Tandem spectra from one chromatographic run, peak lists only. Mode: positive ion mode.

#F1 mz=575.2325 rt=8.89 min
170.969[32]
213.083[54]
221.118[37]
253.117[45]
307.162[35]
326.376[37]
371.169[100]
373.460[32]
439.181[55]
463.297[81]
464.324[32]
530.376[35]
573.399[65]
573.483[44]

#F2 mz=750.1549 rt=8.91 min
387.207[2]
487.182[3]
631.425[2]
653.316[4]
655.316[2]
693.348[21]
694.355[8]
695.346[10]
696.351[3]
709.381[100]
710.384[39]
711.381[47]
712.383[16]
713.382[3]

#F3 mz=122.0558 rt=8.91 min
106.065[89]
107.074[100]
108.077[25]

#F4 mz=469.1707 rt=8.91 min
116.054[41]
122.063[32]
128.147[32]
129.981[31]
140.961[39]
158.962[35]
172.011[48]
172.114[100]
190.035[34]
265.963[40]
270.304[32]
285.018[35]
329.176[40]
467.385[34]

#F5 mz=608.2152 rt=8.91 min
197.983[62]
283.267[55]
299.071[55]
299.112[57]
301.023[77]
317.054[70]
335.063[64]
563.356[59]
564.268[52]
564.304[50]
565.276[100]
604.550[50]
605.427[77]
606.407[50]

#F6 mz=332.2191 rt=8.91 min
129.990[37]
160.103[33]
162.129[38]
240.269[100]
241.272[59]
271.109[27]
276.167[22]
315.187[26]
320.128[20]
330.162[27]

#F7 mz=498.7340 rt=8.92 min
123.108[28]
138.090[24]
158.965[100]
184.980[26]
226.952[61]
232.137[22]
242.980[22]
294.015[24]
309.044[21]
321.173[22]
348.187[24]
360.316[21]
385.182[22]
455.326[28]

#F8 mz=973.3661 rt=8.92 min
213.086[52]
226.952[100]
243.940[54]
265.967[51]
289.115[38]
362.923[58]
371.155[49]
421.245[39]
690.391[46]
802.552[51]
914.672[47]
970.688[49]
970.722[66]
971.666[53]

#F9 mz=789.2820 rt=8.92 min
126.071[23]
158.963[49]
177.051[25]
226.952[37]
252.880[34]
261.069[33]
279.086[33]
293.132[31]
305.147[43]
676.473[34]
709.384[100]
710.393[34]
727.516[48]
787.562[64]

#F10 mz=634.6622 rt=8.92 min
138.873[21]
147.994[26]
158.961[40]
184.893[26]
208.098[24]
226.948[100]
256.086[22]
287.932[28]
311.301[60]
569.301[47]
598.395[45]
631.546[36]
632.441[29]
632.635[22]

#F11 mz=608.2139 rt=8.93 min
123.095[38]
231.967[33]
282.281[32]
283.255[43]
299.026[40]
315.058[36]
316.059[34]
317.055[47]
319.027[39]
333.069[39]
335.065[100]
565.277[99]
566.279[40]
606.159[31]

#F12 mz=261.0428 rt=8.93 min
146.063[100]
202.101[58]
220.116[58]
221.118[74]
233.099[68]
246.114[54]
248.126[60]
249.143[82]
255.955[78]

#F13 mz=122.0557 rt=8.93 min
105.963[13]
106.035[10]
106.067[32]
107.073[100]
108.073[17]
117.056[16]
120.092[4]

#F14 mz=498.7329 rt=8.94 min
138.102[43]
139.075[54]
158.966[100]
159.117[61]
159.969[54]
163.073[52]
172.116[63]
189.148[42]
236.206[43]
261.120[51]
263.910[46]
334.160[49]
347.104[42]
356.052[42]

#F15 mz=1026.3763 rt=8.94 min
213.100[66]
226.947[53]
243.940[51]
244.098[59]
326.178[91]
385.256[51]
401.168[72]
418.189[100]
440.270[51]
596.861[51]
710.428[55]
855.536[55]
966.691[75]
967.697[77]

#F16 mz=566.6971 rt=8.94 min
158.966[67]
197.068[21]
209.133[28]
226.952[46]
243.943[20]
288.185[28]
327.222[26]
361.875[26]
366.078[25]
366.276[25]
537.190[20]
561.365[21]
563.373[100]
564.378[55]

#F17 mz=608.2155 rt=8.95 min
158.965[52]
253.883[41]
283.259[50]
300.031[38]
301.016[54]
315.055[53]
317.054[90]
319.029[42]
333.081[35]
334.077[49]
335.061[100]
565.271[61]
566.282[43]
577.817[35]

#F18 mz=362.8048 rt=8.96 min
122.013[17]
158.979[57]
198.033[38]
210.112[28]
226.949[100]
228.223[17]
229.066[45]
268.295[34]
270.792[21]
283.136[29]
347.159[34]
360.361[20]
361.174[26]

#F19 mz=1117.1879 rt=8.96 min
116.053[13]
158.955[8]
172.116[41]
226.949[7]
265.966[6]
269.147[6]
286.036[9]
288.030[6]
471.101[100]
472.106[14]
473.098[70]
474.098[14]
608.409[6]
1113.783[7]

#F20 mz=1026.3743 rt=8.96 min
226.954[100]
326.177[54]
336.155[46]
338.171[48]
344.173[58]
363.276[50]
367.236[47]
372.178[49]
373.175[46]
382.162[46]
390.171[69]
690.861[46]
966.689[60]
967.725[46]

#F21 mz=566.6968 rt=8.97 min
135.099[24]
158.963[88]
159.104[30]
211.247[25]
226.948[100]
258.182[25]
282.296[28]
315.038[31]
335.142[28]
371.152[28]
394.253[31]
555.612[28]
563.376[75]
564.373[31]

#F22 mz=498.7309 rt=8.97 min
111.935[23]
122.094[20]
158.965[100]
184.890[23]
205.091[20]
226.951[39]
235.047[24]
255.239[27]
276.186[19]
456.311[16]
481.696[19]
496.245[17]
496.356[21]
496.576[16]

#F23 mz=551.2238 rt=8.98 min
107.965[46]
121.067[47]
129.983[82]
260.108[59]
297.318[53]
298.341[100]
312.015[49]
340.362[46]
359.149[48]
369.199[71]
372.149[49]
414.142[54]
428.250[70]
549.372[57]

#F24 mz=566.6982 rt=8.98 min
122.098[17]
158.963[100]
174.087[16]
226.954[57]
313.176[17]
370.224[19]
371.161[18]
486.320[18]
499.060[22]
529.303[22]
532.348[18]
563.379[54]
564.377[47]
564.868[21]

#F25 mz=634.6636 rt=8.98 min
158.965[83]
205.993[23]
222.944[22]
226.951[100]
283.260[21]
309.273[29]
311.293[46]
349.239[22]
362.196[20]
371.344[20]
474.315[54]
530.372[26]
561.477[21]
609.023[20]

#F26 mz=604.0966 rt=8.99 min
129.988[65]
158.963[35]
261.004[38]
299.029[61]
315.057[43]
317.036[46]
333.068[100]
335.065[58]
350.333[47]
404.203[39]
537.356[37]
563.264[54]
569.846[39]
601.551[36]

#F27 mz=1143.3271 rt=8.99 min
218.924[29]
219.167[33]
226.952[100]
294.944[28]
301.146[28]
317.186[31]
356.067[32]
362.933[31]
442.896[32]
468.276[38]
557.481[30]
831.150[29]
1008.807[29]
1031.712[29]

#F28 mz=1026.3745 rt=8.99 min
145.967[52]
183.055[49]
226.946[100]
226.986[46]
243.936[71]
308.163[57]
326.172[53]
329.240[80]
337.153[50]
362.925[51]
418.189[46]
430.908[49]
524.825[51]
854.566[57]

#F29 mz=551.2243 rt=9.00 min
124.153[33]
127.108[36]
210.962[41]
265.957[54]
276.151[39]
290.983[35]
298.344[100]
300.360[35]
320.877[36]
381.935[33]
436.133[34]
481.269[52]
486.343[34]
532.340[33]

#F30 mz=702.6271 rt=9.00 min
122.096[28]
158.961[52]
175.957[19]
177.020[18]
226.950[100]
227.960[20]
289.098[40]
294.950[20]
362.932[21]
363.144[22]
477.260[19]
491.889[18]
699.646[19]
701.001[19]

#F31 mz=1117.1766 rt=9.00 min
116.054[23]
128.147[11]
172.115[82]
173.055[8]
173.121[11]
268.019[13]
332.122[11]
333.136[10]
469.125[11]
471.104[100]
472.102[22]
473.100[74]
474.104[10]
475.121[12]

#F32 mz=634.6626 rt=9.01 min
158.965[76]
195.794[21]
226.950[100]
242.958[25]
247.124[22]
309.293[21]
362.182[24]
362.921[23]
371.164[24]
426.305[28]
502.892[21]
521.319[27]
532.905[22]
631.447[24]

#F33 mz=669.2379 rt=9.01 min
95.939[24]
107.974[26]
138.058[26]
158.967[30]
226.950[44]
283.263[70]
283.321[28]
284.271[30]
311.294[100]
454.295[25]
496.317[25]
651.596[24]
666.628[28]
667.412[25]

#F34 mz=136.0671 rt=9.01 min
98.975[55]
106.067[88]
107.070[80]
120.047[18]
120.081[73]
121.083[100]

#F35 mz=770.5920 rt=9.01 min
104.996[16]
108.082[36]
147.122[13]
158.965[23]
175.027[13]
186.132[16]
226.951[100]
275.876[13]
294.942[13]
360.945[19]
415.274[15]
417.004[19]
473.063[17]
513.399[13]

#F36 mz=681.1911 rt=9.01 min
147.124[52]
158.973[44]
226.957[70]
269.015[54]
311.298[46]
325.078[100]
327.072[54]
381.143[90]
383.131[60]
439.214[54]
669.396[52]
677.459[43]
678.333[48]
679.462[75]

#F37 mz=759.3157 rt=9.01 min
134.993[46]
175.135[50]
216.928[47]
226.950[100]
352.909[47]
357.155[50]
458.747[47]
463.298[47]
647.446[49]
648.463[51]
715.403[53]
756.158[49]
757.038[54]
757.453[82]

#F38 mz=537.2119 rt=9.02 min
103.080[47]
158.965[34]
160.895[38]
162.938[65]
171.076[36]
197.977[34]
250.177[34]
264.709[40]
369.205[100]
419.364[47]
470.341[41]
478.226[45]
494.421[38]
534.341[38]

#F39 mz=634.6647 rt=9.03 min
133.910[19]
158.965[50]
201.137[14]
226.952[100]
265.101[14]
305.204[20]
310.295[15]
311.276[20]
371.260[14]
388.866[16]
409.164[15]
521.306[16]
601.401[17]
632.485[20]

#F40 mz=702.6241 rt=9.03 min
158.962[44]
222.098[13]
226.950[100]
227.960[13]
246.105[13]
283.267[13]
361.137[13]
362.923[20]
431.250[13]
565.101[19]
589.403[16]
669.469[33]
669.980[18]
699.460[13]

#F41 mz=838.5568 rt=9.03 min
129.985[13]
158.017[12]
158.962[36]
193.829[12]
207.097[13]
226.951[100]
257.132[12]
294.937[14]
349.183[15]
362.921[26]
398.927[13]
409.148[12]
430.914[16]
759.050[15]

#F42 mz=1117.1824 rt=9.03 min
116.053[23]
172.115[63]
173.118[21]
226.952[20]
251.242[11]
286.035[12]
395.167[12]
426.214[12]
471.102[79]
472.101[27]
473.103[100]
474.111[36]
475.097[12]
608.433[13]

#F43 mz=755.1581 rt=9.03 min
489.179[4]
523.218[3]
655.315[5]
656.315[3]
694.353[7]
695.349[23]
696.347[17]
697.353[6]
709.375[3]
710.381[39]
711.379[100]
712.382[60]
713.386[20]
714.388[5]

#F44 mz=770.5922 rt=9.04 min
108.078[18]
123.165[16]
133.892[20]
158.965[46]
207.077[16]
210.993[18]
216.912[19]
226.950[100]
234.152[17]
294.944[31]
360.944[18]
362.923[25]
417.007[26]
430.914[17]

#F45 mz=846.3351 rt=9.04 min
108.083[42]
189.093[37]
207.099[35]
226.951[100]
235.096[46]
352.811[39]
417.304[44]
445.804[36]
449.217[50]
604.347[37]
724.051[36]
733.488[66]
843.664[36]
844.071[39]

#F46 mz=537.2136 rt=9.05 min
129.989[100]
136.975[75]
173.044[95]
197.978[65]
222.203[60]
299.064[60]
306.043[75]
309.819[57]
369.207[88]
390.399[65]
495.298[57]
515.756[57]
535.279[88]
535.477[90]

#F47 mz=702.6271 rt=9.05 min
158.964[19]
159.975[9]
226.952[100]
227.110[9]
289.101[15]
304.152[10]
345.160[13]
371.199[9]
635.436[10]
655.448[9]
669.459[16]
669.980[14]
695.475[10]
700.480[11]

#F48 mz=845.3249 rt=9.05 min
182.047[39]
183.055[30]
226.953[100]
265.970[42]
352.882[30]
430.920[60]
509.246[36]
510.234[37]
582.191[35]
603.331[32]
730.913[35]
734.494[56]
734.550[33]
843.671[44]

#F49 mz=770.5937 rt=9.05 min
114.155[20]
158.927[12]
158.962[36]
226.816[14]
226.894[12]
226.952[100]
294.935[13]
362.924[26]
379.919[14]
420.323[12]
425.131[13]
473.097[14]
514.415[13]
746.198[13]

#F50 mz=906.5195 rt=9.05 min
158.966[36]
201.138[13]
226.953[100]
227.958[35]
243.101[13]
273.186[14]
292.843[15]
293.307[13]
362.927[63]
430.913[38]
538.389[13]
539.403[31]
633.430[16]
711.361[14]

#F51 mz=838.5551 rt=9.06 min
158.964[25]
215.125[9]
226.952[100]
227.952[11]
281.004[9]
294.933[11]
297.096[9]
304.361[13]
362.922[37]
400.909[12]
419.324[11]
428.820[8]
430.915[21]
665.581[9]

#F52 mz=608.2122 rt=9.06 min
129.992[81]
158.961[100]
159.970[68]
202.988[61]
226.947[59]
239.093[59]
265.963[76]
283.268[67]
471.366[68]
494.342[62]
538.381[59]
605.427[68]
606.371[61]
606.418[78]

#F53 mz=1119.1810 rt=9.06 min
116.054[15]
131.983[11]
172.115[71]
216.924[11]
226.954[14]
286.032[24]
288.032[15]
425.513[10]
437.183[13]
471.104[100]
472.107[60]
473.103[70]
474.103[31]
475.099[31]

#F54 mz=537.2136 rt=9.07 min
129.985[87]
149.073[91]
158.959[81]
204.167[83]
249.152[87]
289.871[72]
335.351[80]
336.811[74]
337.823[100]
369.207[67]
419.214[81]
449.219[69]
471.327[69]
535.380[74]

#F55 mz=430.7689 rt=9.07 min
158.963[58]
226.959[42]
250.849[5]
283.267[47]
309.276[22]
311.294[100]
312.293[26]
313.691[18]
316.256[28]
371.226[28]
384.292[35]
384.363[25]
429.121[9]
429.265[26]

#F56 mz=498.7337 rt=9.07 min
122.101[20]
156.141[21]
158.967[100]
169.132[25]
184.883[17]
211.055[20]
226.952[79]
355.122[14]
363.084[21]
371.142[13]
451.885[16]
457.180[20]
467.373[21]
485.317[16]

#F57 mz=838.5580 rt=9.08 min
129.994[9]
158.963[31]
167.065[9]
204.770[11]
226.953[100]
252.940[9]
294.937[13]
362.925[26]
430.915[25]
498.897[15]
507.131[9]
508.339[10]
557.356[10]
566.904[9]

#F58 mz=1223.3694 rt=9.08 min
226.953[12]
240.963[16]
409.147[38]
410.149[8]
412.145[9]
577.334[100]
578.336[60]
579.335[58]
580.338[16]
581.348[10]
709.380[29]
710.386[18]
711.378[35]
712.388[10]

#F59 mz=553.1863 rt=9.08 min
158.957[38]
170.946[35]
199.091[38]
283.268[38]
284.881[40]
298.345[73]
311.281[36]
382.297[35]
533.572[41]
550.631[100]
551.292[41]
551.353[38]
551.408[57]
551.630[99]

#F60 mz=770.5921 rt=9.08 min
133.984[9]
158.963[38]
187.150[11]
226.950[100]
277.920[10]
353.264[9]
357.158[9]
362.921[23]
417.010[9]
430.919[19]
498.955[9]
605.191[9]
611.341[11]
669.463[9]

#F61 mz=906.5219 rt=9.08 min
122.101[7]
146.097[7]
158.965[17]
226.950[100]
265.966[7]
297.003[7]
331.115[7]
342.068[7]
361.989[8]
362.928[52]
430.910[29]
488.839[7]
537.398[10]
678.905[7]

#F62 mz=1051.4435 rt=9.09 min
158.961[3]
369.210[3]
537.392[100]
538.397[35]
539.393[13]
540.388[3]

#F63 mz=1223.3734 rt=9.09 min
226.950[6]
240.958[12]
409.145[20]
410.142[5]
411.142[13]
577.334[100]
578.335[42]
579.330[50]
580.332[13]
581.334[7]
709.378[25]
710.381[13]
711.376[12]
712.379[5]

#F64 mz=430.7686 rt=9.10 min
116.057[27]
121.120[26]
158.965[89]
203.047[25]
216.009[28]
226.948[31]
251.072[29]
260.782[30]
261.149[25]
311.292[100]
312.296[53]
313.289[38]
388.112[30]
428.229[27]

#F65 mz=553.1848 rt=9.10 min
129.989[20]
145.097[17]
226.959[17]
234.996[19]
298.348[17]
299.359[24]
324.000[18]
353.061[16]
369.222[17]
488.349[17]
550.629[100]
551.340[37]
551.404[44]
551.617[52]

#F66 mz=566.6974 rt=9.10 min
140.140[13]
142.126[9]
158.965[52]
161.018[10]
184.985[9]
226.950[100]
227.937[12]
230.925[11]
242.930[9]
467.118[13]
563.375[22]
564.378[22]
564.433[10]
565.136[15]

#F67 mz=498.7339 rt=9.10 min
131.914[17]
158.964[100]
184.893[16]
216.920[17]
226.948[38]
228.963[15]
278.254[17]
287.013[16]
298.265[18]
299.081[15]
397.115[16]
400.223[14]
427.665[17]
496.340[36]

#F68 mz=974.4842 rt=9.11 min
158.964[14]
186.208[13]
226.952[100]
227.000[11]
294.943[11]
362.926[29]
363.921[11]
430.920[66]
432.937[14]
488.081[12]
498.895[17]
498.904[15]
553.343[12]
689.402[12]

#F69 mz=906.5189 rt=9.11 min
158.963[47]
213.120[14]
226.951[100]
244.957[14]
264.929[15]
362.926[51]
389.242[14]
430.914[30]
431.923[18]
434.903[13]
499.911[13]
537.346[14]
537.432[15]
538.403[22]

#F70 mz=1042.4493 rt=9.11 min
139.173[12]
158.962[13]
160.968[12]
226.951[100]
265.970[12]
320.869[20]
362.925[40]
420.905[13]
430.911[52]
498.897[24]
566.881[25]
567.906[15]
588.139[14]
633.103[13]

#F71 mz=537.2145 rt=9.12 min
114.910[53]
150.046[45]
154.160[42]
158.967[46]
162.935[40]
219.006[41]
227.193[41]
247.902[41]
252.872[41]
369.203[100]
370.203[50]
472.206[41]
476.124[44]
526.680[41]

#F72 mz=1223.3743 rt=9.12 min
240.960[13]
242.956[8]
409.145[25]
410.144[9]
411.143[9]
577.331[100]
578.335[46]
579.330[52]
580.333[14]
581.338[4]
709.378[25]
710.375[11]
711.376[14]
712.376[6]

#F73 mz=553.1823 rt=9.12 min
176.969[24]
179.072[20]
219.077[21]
232.081[24]
246.001[31]
298.352[26]
329.170[23]
336.831[24]
497.158[25]
519.335[26]
550.619[100]
551.360[33]
551.417[29]
551.623[51]

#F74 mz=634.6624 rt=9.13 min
95.912[13]
158.963[42]
216.923[16]
226.951[100]
227.950[16]
239.086[11]
310.294[12]
320.876[11]
362.923[10]
430.877[12]
430.911[10]
538.407[11]
614.067[11]
631.605[10]

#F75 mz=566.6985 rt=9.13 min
112.147[12]
158.963[90]
184.889[14]
226.949[100]
228.960[13]
229.952[13]
436.996[13]
532.342[13]
563.349[17]
563.367[16]
563.385[24]
563.435[18]
564.381[20]
564.636[12]

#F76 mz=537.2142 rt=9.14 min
132.988[23]
145.014[21]
182.114[24]
302.366[30]
319.036[21]
334.021[22]
359.021[22]
362.924[22]
369.207[100]
371.201[21]
501.535[22]
512.357[21]
517.293[21]
534.361[32]

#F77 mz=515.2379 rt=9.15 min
102.092[18]
115.015[15]
133.025[20]
143.019[100]
144.023[15]
145.009[15]
161.023[20]
172.115[16]
172.121[20]
175.954[16]
226.944[14]
231.210[15]
255.055[15]
353.144[16]

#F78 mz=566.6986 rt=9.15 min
102.958[15]
122.129[14]
158.963[69]
158.992[17]
159.967[19]
173.136[19]
226.950[100]
320.894[15]
379.209[16]
437.955[15]
451.985[16]
521.352[18]
563.373[56]
564.392[22]

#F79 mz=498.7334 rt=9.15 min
158.962[100]
159.962[46]
162.941[24]
177.128[26]
184.874[26]
215.098[25]
226.949[51]
227.959[21]
228.945[22]
230.934[19]
231.930[26]
299.925[24]
443.139[24]
496.840[28]

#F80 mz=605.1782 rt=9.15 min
107.088[11]
129.987[9]
226.950[17]
371.167[9]
503.293[8]
537.393[100]
538.398[45]
539.391[10]
542.633[9]
562.969[9]
586.977[8]
602.465[8]
603.387[11]
603.428[9]

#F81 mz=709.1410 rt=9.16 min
107.972[67]
125.094[57]
158.964[100]
200.957[45]
207.106[62]
265.963[45]
362.935[49]
388.214[55]
431.068[50]
447.907[50]
503.808[51]
537.389[62]
641.847[58]
707.479[51]

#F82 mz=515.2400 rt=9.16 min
105.001[17]
106.948[12]
107.964[12]
115.020[18]
143.016[100]
145.010[14]
158.074[11]
184.991[11]
189.068[11]
226.951[13]
264.961[14]
311.298[11]
331.143[11]
513.278[11]

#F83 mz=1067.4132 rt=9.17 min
150.935[7]
158.967[7]
226.954[19]
313.171[7]
378.915[7]
388.864[9]
537.396[26]
538.404[8]
551.403[11]
553.171[9]
553.367[100]
554.369[39]
555.365[23]
806.226[7]

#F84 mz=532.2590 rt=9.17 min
115.021[25]
119.013[17]
133.027[21]
143.017[100]
144.026[31]
145.009[17]
161.024[19]
226.947[17]
230.940[22]
261.008[17]
287.155[29]
489.278[24]
529.358[18]
530.362[21]

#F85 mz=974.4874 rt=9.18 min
158.962[29]
173.914[15]
226.950[100]
227.959[18]
256.953[15]
308.882[14]
326.872[13]
362.917[36]
430.915[43]
431.938[17]
454.176[19]
498.895[19]
498.927[14]
802.540[14]

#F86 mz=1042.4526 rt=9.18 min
129.987[25]
226.951[100]
227.963[26]
294.943[33]
296.872[25]
298.916[27]
324.129[24]
329.213[27]
430.909[31]
432.938[27]
498.898[38]
515.416[30]
537.416[25]
1039.680[25]

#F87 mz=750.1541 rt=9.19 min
251.076[3]
331.141[4]
387.210[5]
653.321[5]
655.311[3]
693.345[25]
694.349[10]
695.345[13]
696.344[5]
709.378[100]
710.379[45]
711.376[50]
712.380[22]
713.384[3]

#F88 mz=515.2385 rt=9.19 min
105.001[13]
109.870[8]
115.022[18]
116.024[7]
133.032[14]
139.965[11]
143.015[100]
144.017[14]
145.009[9]
158.968[17]
236.128[8]
260.749[8]
320.907[9]
469.248[8]

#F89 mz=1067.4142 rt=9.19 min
306.907[4]
313.177[7]
537.391[9]
537.451[4]
538.401[6]
551.407[5]
553.272[4]
553.363[100]
554.370[24]
555.362[14]
556.364[12]
557.373[6]
570.092[4]
1063.589[4]

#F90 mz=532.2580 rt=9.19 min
105.000[22]
115.020[18]
142.914[19]
143.017[100]
144.020[17]
161.030[56]
212.226[20]
226.962[26]
259.905[19]
261.927[18]
411.287[17]
433.744[19]
437.221[20]
494.321[15]

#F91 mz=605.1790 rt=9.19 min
162.935[6]
226.946[10]
354.708[7]
358.330[6]
381.354[8]
409.460[9]
482.551[7]
527.860[8]
537.393[100]
538.394[36]
539.403[18]
540.395[6]
602.355[6]
603.403[10]

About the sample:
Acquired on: maXis
Study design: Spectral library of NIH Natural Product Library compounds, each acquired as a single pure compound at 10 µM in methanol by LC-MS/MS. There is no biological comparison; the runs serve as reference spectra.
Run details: material: natural product library compound MLS001048954; method: Bruker maXis qTOF, positive ESI, C18 reversed phase LC-MS/MS; run type: standard
Title: NIH Natural Products Library
Repository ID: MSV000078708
